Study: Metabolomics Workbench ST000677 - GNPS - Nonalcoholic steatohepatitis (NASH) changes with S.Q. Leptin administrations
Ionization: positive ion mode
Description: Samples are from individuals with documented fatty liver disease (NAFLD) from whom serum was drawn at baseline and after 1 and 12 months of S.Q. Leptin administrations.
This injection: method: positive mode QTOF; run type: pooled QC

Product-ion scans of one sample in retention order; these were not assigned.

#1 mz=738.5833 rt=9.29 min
# m/z (Th),Relative
721.6061,13
680.6154,80
577.5074,100
576.5019,49
551.4912,14
549.4781,28
548.4687,13
521.4427,56
520.4448,39
493.4177,27
466.4022,19
465.3855,62
464.3833,69
463.3811,19
441.3854,79
440.3811,99
439.3770,51
438.3650,38

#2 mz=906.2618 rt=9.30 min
# m/z (Th),Relative
906.2583,100
903.3620,1
889.2266,3
651.1450,1
503.1060,3
489.0549,1
429.0880,28
415.0367,2
400.9825,1
369.1230,1
355.0695,19
341.0174,7
295.1022,2
281.0505,6
266.9972,1
221.0833,5
207.0302,1
147.0643,1

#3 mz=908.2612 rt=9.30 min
# m/z (Th),Relative
908.2577,100
891.2312,2
505.1056,1
431.0861,10
430.0878,7
429.0871,11
357.0672,6
356.0696,5
355.0692,9
343.0139,2
342.0172,1
341.0170,3
295.1032,1
283.0481,1
282.0518,1
281.0502,3
222.0842,1
221.0828,3

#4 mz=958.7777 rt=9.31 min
# m/z (Th),Relative
680.6200,100
663.4501,3
605.5540,2
301.1396,28

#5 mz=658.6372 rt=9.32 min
# m/z (Th),Relative
658.6469,53
641.5917,2
640.6312,100
369.3535,8
360.3517,15

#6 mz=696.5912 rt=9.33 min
# m/z (Th),Relative
696.5957,100
694.4476,1
679.6454,1
679.6180,1
679.5842,1
679.5577,1
661.6149,28
581.5420,11
580.5381,2
425.4102,1
397.3696,7
369.3524,27
339.2879,6
311.2206,3
293.2111,3
243.2094,1
175.1462,1
161.1292,1

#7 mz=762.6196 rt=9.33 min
# m/z (Th),Relative
745.6392,25
727.6263,6
680.6184,21
601.5201,54
575.5032,26
573.4871,32
547.4750,13
545.4550,40
519.4412,10
517.4263,32
493.4255,4
491.4086,28
489.3937,35
467.4096,38
465.3950,100
463.3796,60
263.2382,4
184.0744,5

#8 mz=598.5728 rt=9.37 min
# m/z (Th),Relative
598.5782,100
581.5165,3
581.4514,2
325.3104,69
297.3036,2
297.2782,89
109.0967,2

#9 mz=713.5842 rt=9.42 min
# m/z (Th),Relative
713.5873,100
524.4823,1
523.4766,1
496.4419,15
495.4418,6
468.4119,11
467.4097,5
440.3816,5
439.3755,3
345.2399,3
327.2330,1

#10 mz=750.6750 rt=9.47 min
# m/z (Th),Relative
750.6708,100
589.5175,1
575.5037,4
563.5028,1
561.4857,2
549.4858,2
533.4567,1
507.4428,1
505.4259,1
493.4223,2
491.4059,3
479.4102,2
477.3940,5
465.3925,1
463.3748,1
453.3936,6
451.3777,3
88.1128,13

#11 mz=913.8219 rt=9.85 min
# m/z (Th),Relative
910.8890,2
896.7390,46
878.7294,5
626.5223,7
616.5009,4
615.4890,2
614.4865,7
604.5370,50
603.5312,28
602.5214,100
601.5181,49
600.5035,5
599.5127,3
578.5263,6
577.5139,3
576.5020,3
339.2903,3
88.1134,3

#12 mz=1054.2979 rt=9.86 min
# m/z (Th),Relative
1054.2947,100
1050.9163,1
1037.2717,4
577.1259,3
503.1070,9
489.0577,1
429.0885,10
415.0365,2
369.1222,1
355.0698,17
341.0181,3
295.1034,2
281.0509,7
266.9985,1
221.0834,4
207.0316,1
147.0635,1

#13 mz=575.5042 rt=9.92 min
# m/z (Th),Relative
575.4979,100
297.1941,1
280.1627,18
279.2830,1
279.1600,13
263.2383,1
206.0884,5
205.0852,7
150.0262,3
149.0230,13
121.0996,1
57.0706,1

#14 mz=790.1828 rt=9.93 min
# m/z (Th),Relative
772.7609,100
756.5561,37
519.4354,31
495.4376,40
490.5170,10
184.0741,90
124.9971,15

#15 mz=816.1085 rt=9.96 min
# m/z (Th),Relative
813.1132,5
577.4866,6
518.5118,6
517.4165,6
185.0800,4
184.0734,100
125.0037,2

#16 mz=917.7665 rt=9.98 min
# m/z (Th),Relative
914.8872,11
900.7699,83
849.6932,86
618.5063,17
617.5137,11
616.5037,24
606.5464,84
605.5421,100
604.5350,75
603.5231,29
602.5489,9
602.5110,12
601.5174,8
371.0995,9
355.0750,11
281.0528,9
89.1172,9
88.1124,30

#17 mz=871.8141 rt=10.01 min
# m/z (Th),Relative
868.9775,7
854.7316,100
836.7216,17
602.5222,12
601.5195,6
600.5062,82
599.5034,55
598.4919,38
597.4885,19
576.5057,48
575.5031,31
574.4902,95
573.4872,72
572.4764,30
571.4725,17
337.2734,4
263.2379,6
261.2214,6

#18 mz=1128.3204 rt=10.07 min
# m/z (Th),Relative
1128.3148,100
1111.2832,4
1095.2542,1
651.1456,1
577.1273,1
503.1055,5
429.0883,12
415.0362,1
369.1185,1
355.0693,11
341.0163,3
295.1046,2
281.0493,5
221.0830,3
207.0307,1

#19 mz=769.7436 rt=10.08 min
# m/z (Th),Relative
580.5366,10
579.5338,3
552.5072,53
551.5038,21
524.4759,58
523.4720,28
496.4445,100
495.4407,60
468.4127,17
467.4090,11

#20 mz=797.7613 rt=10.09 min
# m/z (Th),Relative
580.5294,59
579.5259,58
578.5242,25
577.5134,9
552.4964,57
551.4932,67
550.4897,30
549.4872,9
526.4835,18
525.4814,26
524.4665,88
523.4641,100
522.4620,54
521.4536,13
498.4488,51
497.4442,85
496.4426,50
495.4410,16

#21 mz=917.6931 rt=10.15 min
# m/z (Th),Relative
917.6999,100
914.7751,1
900.7667,2
851.7077,2
604.5422,7
603.5370,3
602.5237,5
601.5198,3
576.5098,1
575.5020,1
89.1157,4
88.1134,27

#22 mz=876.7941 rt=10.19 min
# m/z (Th),Relative
873.9801,5
859.7496,69
841.7403,6
605.5290,27
604.5285,41
603.5182,65
602.5126,49
601.5090,28
600.5061,9
579.5118,60
578.5106,92
577.5068,100
576.5007,67
575.4962,40
574.4932,14

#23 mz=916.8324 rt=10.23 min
# m/z (Th),Relative
916.8229,100
899.7643,7
856.7508,1
617.5099,1
615.4956,1
612.6074,2
605.5488,29
603.5343,10
601.5175,2
577.5189,1
264.2685,1
88.1126,13
59.0631,1

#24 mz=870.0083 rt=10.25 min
# m/z (Th),Relative
852.7291,60
851.8536,48
782.5893,63
782.5517,51
601.5084,100
599.5083,55
589.6116,74
588.5886,79
586.5851,30
579.5227,29
575.5090,78
574.4823,29
572.4821,49
550.4937,38
548.4821,48
266.2724,40
265.2721,96
264.2758,33

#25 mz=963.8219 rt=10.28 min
# m/z (Th),Relative
963.8123,100
905.7560,7
903.7399,14
878.7263,6
59.0627,4

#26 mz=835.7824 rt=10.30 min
# m/z (Th),Relative
818.7294,7
590.5211,21
589.5193,7
578.5206,37
577.5192,15
576.5067,86
575.5029,40
564.5052,34
563.5037,15
562.4916,100
561.4872,50
550.4905,21
549.4874,11
548.4776,13
538.4915,88
537.4875,52
536.4741,42
535.4703,22

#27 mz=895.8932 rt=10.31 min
# m/z (Th),Relative
878.7461,100
830.6600,48
827.7025,74
808.6150,30
808.5862,24
614.6016,51
600.5106,39
598.4928,43
597.4933,27
593.8438,27
580.5461,27
580.5207,40
578.5166,31
575.5255,31
551.5011,59
550.4954,52
89.1170,52
88.1130,85

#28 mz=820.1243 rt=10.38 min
# m/z (Th),Relative
802.7848,100
547.4702,83
522.4489,91
521.4584,20

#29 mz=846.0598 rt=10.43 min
# m/z (Th),Relative
828.7335,17
758.5795,100
600.5101,59
575.5052,44
575.4815,15
574.4814,29
563.4995,29
551.5043,43
548.5037,28
548.4784,64
546.5717,57
537.5018,42

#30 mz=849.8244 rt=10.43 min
# m/z (Th),Relative
847.0598,2
832.7460,5
604.5378,11
603.5325,5
578.5216,26
577.5187,13
576.5059,100
575.5027,59
552.5060,63
551.5031,38
550.4909,35
549.4879,20
548.4747,5
547.4715,2
313.2743,2
263.2373,3

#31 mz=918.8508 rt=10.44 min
# m/z (Th),Relative
918.8487,10
615.8977,4
614.8953,50
613.8905,100
612.8849,11

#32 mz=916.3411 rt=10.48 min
# m/z (Th),Relative
916.3411,100
614.8944,3
613.8928,25
612.8871,56
611.8806,61
610.8745,7

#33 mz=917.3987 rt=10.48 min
# m/z (Th),Relative
614.8954,8
613.8931,69
612.8860,100
611.8803,14

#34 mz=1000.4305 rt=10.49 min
# m/z (Th),Relative
1000.4204,100
983.8583,7
913.8735,7
895.8579,24
894.8692,16
894.8143,26
699.5421,2
678.5527,7
655.5537,6
371.0895,7
355.0708,2
102.1309,26
100.1120,4
88.1139,9

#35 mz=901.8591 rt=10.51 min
# m/z (Th),Relative
898.9265,8
884.7791,87
866.7709,16
628.5389,42
627.5350,21
606.5524,28
605.5515,15
604.5369,91
603.5345,68
602.5217,100
601.5186,75
600.5074,59
599.5035,38
578.5231,37
577.5195,24
576.5079,9
552.5078,7
339.2900,7

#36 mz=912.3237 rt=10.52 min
# m/z (Th),Relative
912.3160,100
905.7598,8
895.7925,2
895.7690,4
894.8628,41
625.5186,6
615.5259,2
614.6166,4
613.5262,7
611.8737,10
610.8715,17
609.8693,18
608.8580,15
607.8508,15
591.5341,25
565.5348,3
287.2366,2
264.2684,4

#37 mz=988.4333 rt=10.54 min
# m/z (Th),Relative
988.4373,100
907.5091,2
906.7897,1
906.7561,12
905.7721,2
882.8831,2
830.7391,2
830.7045,1
88.1118,8

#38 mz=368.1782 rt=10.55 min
# m/z (Th),Relative
351.2443,9
256.2207,4
248.9387,3
228.1913,14
199.9623,12
188.1554,9
174.1398,2
173.1355,9
161.1357,10
159.1135,15
147.1154,11
145.0956,2
137.1283,3
133.1020,4
90.1201,16
89.1157,63
88.1127,100
83.0840,3

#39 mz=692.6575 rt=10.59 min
# m/z (Th),Relative
675.6047,3
371.3593,66
370.3560,100
369.3518,43
161.1319,2
147.1169,2

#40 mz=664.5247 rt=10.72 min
# m/z (Th),Relative
647.5446,2
629.5395,5
629.5059,7
608.4143,4
608.3774,21
552.3362,29
496.2783,8
495.2718,8
439.2192,10
369.3522,100
367.3436,27
273.2490,5
205.1977,4

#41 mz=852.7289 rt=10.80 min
# m/z (Th),Relative
850.0811,3
607.5658,8
579.5338,100
577.6913,2
565.5154,3
551.5022,77
239.2365,3

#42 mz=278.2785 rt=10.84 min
# m/z (Th),Relative
261.1308,5
243.1212,19
218.0725,9
218.0612,5
218.0299,3
205.0866,24
158.0110,100
149.0231,67
100.1141,3
98.9750,38

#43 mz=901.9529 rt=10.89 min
# m/z (Th),Relative
898.9447,4
884.8642,6
884.8005,11
884.7651,22
628.5408,7
605.5553,4
604.5394,61
603.5354,39
602.6165,7
602.5253,100
601.5219,61
600.5192,3
600.4975,5
599.5050,3
578.5277,6

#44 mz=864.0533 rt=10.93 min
# m/z (Th),Relative
846.8593,4
846.7968,33
618.5745,3
605.5559,2
604.5457,7
603.5259,3
590.5573,94
589.5870,6
589.5553,38
579.5527,2
579.5069,3
578.5214,21
577.5532,3
577.5126,12
576.4961,3
566.5460,3
564.5447,100
563.5378,45

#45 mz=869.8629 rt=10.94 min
# m/z (Th),Relative
582.5439,80
581.5413,100
580.5372,55
579.5334,13

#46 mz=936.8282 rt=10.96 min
# m/z (Th),Relative
933.8303,4
653.5427,4
651.5270,8
637.5530,4
591.5681,6
88.1124,100

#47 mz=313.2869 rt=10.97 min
# m/z (Th),Relative
313.2879,100
269.0357,5
257.2314,7
243.2143,6
229.1922,10
226.1617,4
217.1972,7
210.9314,3
205.0853,15
203.1832,3
149.1364,4
149.0230,56
145.1039,8
135.1173,3
133.1001,5
131.0844,4
105.0310,6
91.0565,37

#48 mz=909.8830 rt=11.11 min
# m/z (Th),Relative
892.8380,3
636.5979,48
635.5934,20
627.5266,3
625.5209,3
610.5753,23
609.5731,28
608.5620,100
607.5569,75
606.5526,29
605.5513,10
580.5365,44
579.5306,26
551.4960,3

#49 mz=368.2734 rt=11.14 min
# m/z (Th),Relative
368.2713,64
351.2374,5
333.2758,2
323.3188,3
323.3057,4
280.0883,2
199.9693,5
102.1269,4
90.1193,5
89.1156,46
88.1128,100

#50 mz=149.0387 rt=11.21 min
# m/z (Th),Relative
121.0281,100
93.0339,57
80.0258,4
65.0404,99

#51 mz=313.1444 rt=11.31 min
# m/z (Th),Relative
313.1472,51
269.0297,3
225.1214,3
205.0846,28
155.1031,2
149.0219,100
121.0308,2
91.0548,69
81.0733,2
65.0413,2

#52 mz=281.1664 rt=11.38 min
# m/z (Th),Relative
281.1653,21
207.0923,18
206.0882,8
205.0862,4
151.0278,100
150.0263,82
149.0234,59
123.0335,3
122.0295,3
121.0286,3

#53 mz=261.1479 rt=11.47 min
# m/z (Th),Relative
201.0657,29
201.0347,39
201.0017,10
160.0408,9
159.9926,26
159.0265,9
141.0077,25
139.9964,16
119.0838,30
99.9734,41
98.9734,100

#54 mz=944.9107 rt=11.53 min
# m/z (Th),Relative
927.8754,36
673.6472,11
671.6340,68
647.6337,100
645.6174,96
643.6014,4
603.5363,3
601.5198,16
577.5190,2
575.5006,10
369.3532,4

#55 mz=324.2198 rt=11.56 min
# m/z (Th),Relative
324.2179,100
289.1588,4
282.1342,4
279.1588,57
205.1040,2
205.0831,30
149.0213,83
88.1131,2

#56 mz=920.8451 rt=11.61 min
# m/z (Th),Relative
920.8484,98
903.8112,3
835.6600,3
647.6449,3
647.5757,28
623.5739,100
619.5825,3
575.5005,3
369.3538,14
367.3344,4
263.2254,2

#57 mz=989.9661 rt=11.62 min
# m/z (Th),Relative
972.9164,4
718.6773,3
716.6566,15
715.6579,7
692.6656,35
691.6562,12
690.6472,100
689.6428,47
688.6323,26
687.6357,12
660.5983,4
632.5567,4
604.5376,61
603.5349,38
576.5082,11
575.5057,6

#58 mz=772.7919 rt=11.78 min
# m/z (Th),Relative
772.7996,100
755.8261,2
755.7678,52
671.5860,4
668.8824,2
643.6569,2
608.7946,1
492.5556,6
475.5264,26
298.2744,4
279.2264,2
184.0728,13
181.1921,2
97.1031,2
71.0906,1

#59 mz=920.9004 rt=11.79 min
# m/z (Th),Relative
920.8909,100
903.8755,13
903.7827,1
885.5035,2
835.6578,2
780.5385,2
675.6566,7
649.6556,7
647.6312,64
623.5659,2
623.5087,2
621.6160,51
619.6041,6
577.5170,10
575.5016,3
551.5156,2
549.4843,4
369.3539,2
